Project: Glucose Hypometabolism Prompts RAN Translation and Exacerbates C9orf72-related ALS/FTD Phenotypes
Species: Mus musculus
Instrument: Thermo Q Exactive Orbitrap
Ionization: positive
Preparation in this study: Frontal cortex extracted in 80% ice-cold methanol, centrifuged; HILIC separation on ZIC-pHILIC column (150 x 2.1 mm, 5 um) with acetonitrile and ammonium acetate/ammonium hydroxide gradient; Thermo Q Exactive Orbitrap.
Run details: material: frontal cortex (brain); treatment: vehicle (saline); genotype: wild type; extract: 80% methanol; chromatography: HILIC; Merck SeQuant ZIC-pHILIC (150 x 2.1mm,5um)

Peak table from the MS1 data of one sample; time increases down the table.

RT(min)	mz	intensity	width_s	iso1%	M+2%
9.23	371.112	2.8e4	12	-	-
9.23	70.065	2.7e4	36	-	-
9.23	457.110	2.6e4	17	-	-
9.23	106.091	2.1e4	12	-	-
9.23	321.912	2.1e4	21	-	-
9.25	127.050	3.1e5	12	5	-
9.25	86.060	1.8e5	166	-	-
9.25	147.112	2.6e4	16	-	-
9.25	207.097	2.4e4	9	-	-
9.25	264.076	2.3e4	14	-	-
9.25	234.982	1.9e4	13	-	-
9.27	260.171	7.5e4	14	-	-
9.27	322.909	7.2e4	23	-	-
9.27	233.914	6.4e4	32	-	-
9.27	108.068	3.9e4	45	-	-
9.27	193.143	3.7e4	24	-	-
9.27	185.091	2.7e4	36	-	-
9.27	228.097	2.6e4	23	-	-
9.27	207.158	2.6e4	43	-	-
9.27	146.092	2.3e4	30	-	-
9.27	153.077	1.8e4	13	-	-
9.29	88.075	3.0e5	19	5	-
9.29	154.086	1.6e5	23	-	-
9.29	184.063	1.5e5	14	-	-
9.29	276.143	1.5e5	10	13	-
9.29	206.102	6.5e4	12	-	-
9.29	235.912	6.3e4	33	-	-
9.29	188.034	6.2e4	10	-	-
9.29	168.076	5.7e4	31	-	-
9.29	209.034	4.5e4	14	-	-
9.29	107.083	3.7e4	11	-	-
9.29	89.071	3.2e4	37	-	-
9.29	247.128	2.8e4	10	-	-
9.29	189.134	2.6e4	13	-	-
9.29	208.132	2.1e4	36	-	-
9.32	156.076	1.3e5	36	-	-
9.32	231.144	1.3e5	10	-	-
9.32	202.070	7.8e4	6	-	-
9.32	241.079	5.3e4	8	-	-
9.32	321.165	5.3e4	15	-	-
9.32	201.086	4.3e4	6	-	-
9.32	270.147	3.5e4	37	-	-
9.32	229.117	3.2e4	31	-	-
9.32	136.086	2.3e4	24	-	-
9.32	201.123	1.9e4	40	-	-
9.32	232.117	1.8e4	12	-	-
9.32	123.099	1.8e4	21	-	-
9.34	263.073	3.4e5	14	-	-
9.34	148.096	3.0e5	23	-	-
9.34	233.149	2.6e5	9	9	-
9.34	230.113	2.2e5	8	-	-
9.34	163.053	1.9e5	37	-	-
9.34	243.108	1.1e5	8	-	-
9.34	177.086	8.6e4	6	-	-
9.34	184.060	5.8e4	5	-	-
9.34	261.143	4.6e4	8	-	-
9.34	237.107	4.1e4	5	-	-
9.34	239.138	4.0e4	36	-	-
9.34	220.024	3.9e4	5	-	-
9.34	125.107	3.7e4	37	-	-
9.34	310.113	3.7e4	6	-	-
9.34	307.095	3.6e4	5	-	-
9.34	149.026	3.3e4	5	-	-
9.34	159.076	3.0e4	10	-	-
9.34	212.148	2.5e4	27	-	-
9.34	329.004	2.3e4	22	-	-
9.34	186.112	2.0e4	33	-	-
9.34	225.195	2.0e4	10	-	-
9.34	75.100	2.0e4	43	-	-
9.34	298.096	1.8e4	5	-	-
9.34	165.065	1.8e4	18	-	-
9.36	203.138	2.8e5	9	-	-
9.36	198.042	2.8e5	10	-	-
9.36	198.088	2.3e5	10	-	-
9.36	214.090	1.2e5	37	-	-
9.36	198.974	1.1e5	8	-	-
9.36	262.127	1.0e5	8	-	-
9.36	128.070	9.8e4	248	-	-
9.36	276.191	8.4e4	9	-	-
9.36	120.055	5.2e4	43	-	-
9.36	89.059	5.0e4	47	-	-
9.36	187.107	3.4e4	35	-	-
9.36	400.242	3.2e4	35	-	-
9.36	383.068	3.0e4	5	-	-
9.36	227.060	2.5e4	23	-	-
9.36	234.169	2.3e4	14	-	-
9.38	384.064	2.2e5	5	-	-
9.38	151.096	1.7e5	46	-	-
9.38	155.010	1.2e5	7	-	-
9.38	786.161	1.1e5	11	44	-
9.38	362.093	1.1e5	7	-	-
9.38	131.081	6.7e4	42	-	-
9.38	172.036	5.5e4	6	-	-
9.38	230.139	4.7e4	41	-	-
9.40	361.086	1.4e5	6	-	-
9.40	195.122	1.1e5	25	-	-
9.40	199.180	9.2e4	16	-	-
9.40	235.024	9.1e4	6	-	-
9.40	356.076	6.1e4	12	-	-
9.40	124.999	5.9e4	9	-	-
